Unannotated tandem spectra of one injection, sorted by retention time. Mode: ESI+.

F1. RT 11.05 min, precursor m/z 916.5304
146.9819; 695
575.5000; 205
576.5057; 64
597.3746; 64
597.4792; 331
598.4880; 175
721.4887; 406
722.4044; 56
722.4863; 216
723.4940; 54
780.5506; 999
781.4611; 105
781.5516; 467
782.5684; 98

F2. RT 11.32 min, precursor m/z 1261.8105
721.4908; 88
722.4528; 53
780.5413; 999
781.5516; 462
782.5070; 83
782.5522; 184
804.5450; 160
805.5341; 64
822.5297; 53
831.5772; 59
848.3590; 58
848.4949; 175
848.5527; 144
849.5308; 74

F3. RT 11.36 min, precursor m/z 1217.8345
780.3810; 88
780.5502; 999
781.5419; 406
782.5581; 228
804.5408; 459
805.5419; 202
806.5599; 82
828.5228; 91
828.5623; 100
830.4752; 89
830.5656; 288
831.5375; 80
831.5764; 130
848.5418; 79

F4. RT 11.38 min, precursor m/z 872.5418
146.9825; 701
184.0703; 225
298.1608; 205
599.5085; 146
621.4865; 707
622.4977; 401
745.4804; 625
746.4035; 126
746.4786; 403
747.4830; 131
804.5569; 999
805.4833; 123
805.5553; 507
806.5700; 181

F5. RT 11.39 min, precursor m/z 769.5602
146.9807; 118
184.0712; 999
185.0712; 71
597.4775; 64
721.4832; 80
758.5676; 115
759.5652; 54

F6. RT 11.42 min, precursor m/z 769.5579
146.9788; 102
184.0720; 999
185.0718; 45
597.4858; 89
721.4772; 90
722.4808; 44
758.5636; 91
759.5802; 49

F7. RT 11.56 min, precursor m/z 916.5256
146.9802; 513
465.2314; 58
575.4921; 131
576.5092; 56
597.4819; 367
598.4888; 117
721.4691; 409
722.4736; 212
780.4218; 52
780.5485; 999
781.4523; 92
781.5518; 521
782.4822; 59
782.5542; 128

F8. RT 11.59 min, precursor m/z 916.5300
146.9807; 602
575.5040; 133
576.4960; 79
576.5249; 76
597.4874; 345
598.4779; 100
599.4946; 64
721.4773; 433
722.4208; 51
722.4860; 191
723.5000; 42
780.5536; 999
781.5604; 380
782.5468; 98

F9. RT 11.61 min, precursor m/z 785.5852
146.9797; 204
184.0717; 999
185.0758; 75
576.5063; 58
598.4860; 101
599.4910; 63
722.4778; 57
723.4825; 47
781.5504; 59
782.5530; 62

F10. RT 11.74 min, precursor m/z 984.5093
146.9800; 509
164.9875; 68
184.0659; 98
341.2935; 67
597.4759; 277
598.4777; 88
721.4623; 381
722.4727; 211
723.4876; 65
780.5533; 999
781.5565; 549
782.5040; 59
782.5571; 163
848.5389; 58

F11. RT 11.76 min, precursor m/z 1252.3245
146.9797; 78
721.4754; 173
722.4615; 129
780.4384; 99
780.5427; 999
781.5479; 383
782.5573; 156
804.5590; 159
805.5577; 119
806.5777; 81
810.5800; 94
828.5317; 101
830.5765; 109
831.5638; 97

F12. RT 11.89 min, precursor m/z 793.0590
146.9808; 304
184.0717; 999
597.4854; 147
598.4907; 59
621.4916; 219
622.4874; 89
721.4750; 254
722.4927; 75
745.4784; 207
746.4797; 90
747.4901; 67
780.5490; 519
781.5425; 266
782.5567; 87

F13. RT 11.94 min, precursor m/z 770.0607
146.9816; 111
184.0719; 999
185.0735; 66
597.4808; 77
721.4638; 87
758.5723; 112
759.5791; 48

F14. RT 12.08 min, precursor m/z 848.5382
146.9800; 766
164.9893; 43
575.5029; 249
576.4998; 71
597.4835; 559
598.4905; 183
599.4890; 67
721.4799; 568
722.4823; 193
723.4915; 49
780.5494; 999
781.5535; 413
782.5508; 128

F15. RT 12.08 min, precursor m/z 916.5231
146.9402; 50
146.9795; 431
575.5004; 134
576.4918; 52
597.4789; 401
598.4860; 223
599.5211; 47
721.4716; 366
722.4851; 174
723.4731; 57
780.5568; 999
781.5558; 413
782.4849; 72
782.5557; 112

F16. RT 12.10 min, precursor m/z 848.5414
146.9802; 826
164.9904; 49
575.4976; 252
576.5091; 84
597.3973; 69
597.4850; 683
598.4883; 326
599.4907; 66
721.4800; 648
722.4777; 273
723.4858; 65
780.5516; 999
781.5547; 447
782.5606; 130

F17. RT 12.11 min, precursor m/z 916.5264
146.9799; 575
441.2580; 45
575.4978; 142
576.5034; 55
597.4903; 534
598.4861; 221
721.3391; 56
721.4819; 455
722.4814; 186
780.3856; 54
780.5548; 999
781.5552; 395
782.5603; 223
783.5621; 50

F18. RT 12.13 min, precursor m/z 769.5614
146.9803; 106
184.0718; 999
185.0747; 57
597.4797; 65
721.4791; 83
758.5628; 135
759.5764; 76

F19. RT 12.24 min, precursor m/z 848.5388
146.9805; 446
575.5035; 160
576.5065; 70
597.4850; 424
598.4897; 181
599.4891; 43
721.4780; 512
722.4829; 206
723.4857; 57
780.5507; 999
781.5533; 445
782.5567; 123

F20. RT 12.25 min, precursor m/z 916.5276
146.9807; 450
226.9520; 53
575.5023; 120
576.5071; 55
597.4843; 363
598.4885; 155
721.4765; 465
722.4827; 185
723.4868; 50
780.5494; 999
781.4290; 41
781.5554; 532
782.5608; 135

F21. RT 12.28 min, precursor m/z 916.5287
146.9805; 466
226.9488; 47
575.5022; 154
576.5067; 55
597.4856; 380
598.4910; 147
599.4928; 42
721.4785; 403
722.4839; 188
723.4852; 42
780.5545; 999
781.5565; 450
782.5569; 117

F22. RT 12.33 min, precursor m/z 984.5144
146.9803; 286
158.9615; 61
184.0740; 53
226.9522; 56
575.4961; 49
597.4809; 245
598.4885; 70
721.4766; 237
722.4837; 100
780.3986; 41
780.5488; 999
781.5530; 441
782.5490; 91
848.5071; 70

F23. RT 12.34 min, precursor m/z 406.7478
124.9972; 231
163.0142; 383
174.9890; 110
181.0257; 99
184.0694; 286
189.0022; 191
203.0198; 99
333.1493; 283
334.1648; 147
335.1662; 999
336.1654; 229
337.1669; 160
351.1640; 144
353.1776; 128

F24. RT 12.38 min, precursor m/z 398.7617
124.9978; 62
163.0159; 116
181.0273; 48
184.0714; 65
319.1913; 210
331.2121; 123
337.2037; 999
338.2070; 213
355.2155; 83
360.2202; 44

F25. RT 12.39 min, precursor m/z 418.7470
125.0006; 323
163.0162; 973
181.0213; 316
184.0744; 999
185.0130; 160
189.0036; 230
241.0601; 145
335.1659; 520
337.1920; 204
353.1754; 162
355.1870; 145
358.1616; 228
359.1623; 764
360.1716; 188

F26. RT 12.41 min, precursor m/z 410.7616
124.9973; 349
163.0148; 465
181.0222; 181
184.0737; 515
189.0074; 166
191.0016; 172
203.0197; 114
205.0169; 151
337.1730; 172
337.2081; 420
339.1640; 124
343.1912; 999
344.1953; 179
361.2061; 673

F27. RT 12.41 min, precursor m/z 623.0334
289.9405; 76
291.9413; 98
331.9504; 125
332.9500; 64
393.9722; 255
413.9686; 134
415.9706; 150
455.9849; 228
475.9924; 236
477.9897; 569
540.0063; 999
541.0115; 114
558.0198; 318
623.0298; 923

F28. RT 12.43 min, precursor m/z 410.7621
124.9969; 170
163.0119; 293
181.0253; 126
184.0724; 264
189.0045; 86
319.1893; 99
337.2037; 411
338.2013; 91
339.1677; 89
339.2255; 243
343.1916; 999
344.1935; 282
361.2043; 476
362.2095; 124

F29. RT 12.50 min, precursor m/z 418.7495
124.9963; 173
163.0136; 585
181.0302; 353
188.9893; 141
227.0366; 170
283.0713; 134
335.1635; 429
336.1685; 151
337.1749; 315
337.2048; 479
355.1961; 245
359.1310; 217
359.1661; 999
360.1675; 153

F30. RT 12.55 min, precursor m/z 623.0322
289.9441; 80
331.9535; 131
351.9583; 84
393.9705; 202
413.9782; 148
415.9724; 149
455.9850; 196
457.9834; 98
475.9937; 210
477.9865; 353
540.0054; 908
541.0132; 170
558.0157; 296
623.0323; 999

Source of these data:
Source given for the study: animalia
Acquired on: maXis
Preparation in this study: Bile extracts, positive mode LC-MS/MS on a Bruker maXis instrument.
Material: bile
Method: positive mode LC-MS/MS, maXis
Data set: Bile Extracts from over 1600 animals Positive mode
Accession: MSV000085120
